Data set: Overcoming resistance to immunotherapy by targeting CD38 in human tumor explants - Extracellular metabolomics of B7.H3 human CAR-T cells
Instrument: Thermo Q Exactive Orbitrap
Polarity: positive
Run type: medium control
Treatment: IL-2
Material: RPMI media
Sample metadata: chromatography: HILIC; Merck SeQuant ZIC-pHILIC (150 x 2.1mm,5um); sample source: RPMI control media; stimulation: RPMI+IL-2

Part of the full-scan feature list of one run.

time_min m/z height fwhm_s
0.20 171.113 3.5e6 10
0.78 171.113 4.2e6 37
1.62 654.333 4.1e6 9
1.62 391.285 3.9e6 13
1.70 714.606 1.2e7 10
1.70 760.585 4.2e6 15
1.70 742.637 3.9e6 10
1.72 686.574 9.7e6 10
1.74 432.238 3.5e7 16
1.74 393.286 9.4e6 15
1.74 376.259 3.8e6 15
1.76 119.086 8.8e6 8
1.79 415.212 1.0e8 16
1.79 149.060 4.5e7 14
1.79 315.123 1.2e7 14
1.79 332.149 9.7e6 14
1.79 433.242 9.3e6 16
1.79 409.179 9.2e6 10
1.79 437.194 6.1e6 14
1.79 352.160 5.4e6 13
1.79 281.138 4.2e6 16
1.79 327.253 3.4e6 16
1.79 118.065 3.0e6 15
1.81 524.372 5.2e6 20
1.81 150.063 4.6e6 14
1.87 218.139 6.3e6 9
1.87 163.076 4.3e6 16
1.87 106.014 2.9e6 9
1.91 367.132 1.8e7 8
1.91 162.038 6.1e6 6
1.91 369.079 4.2e6 8
1.93 496.340 8.5e6 20
1.93 522.356 5.1e6 16
1.97 114.037 1.2e8 11
1.97 438.170 5.3e6 19
1.99 161.040 3.4e6 8
2.00 335.106 1.9e9 10
2.00 160.043 1.3e9 10
2.00 176.071 6.9e8 10
2.00 357.088 2.4e8 10
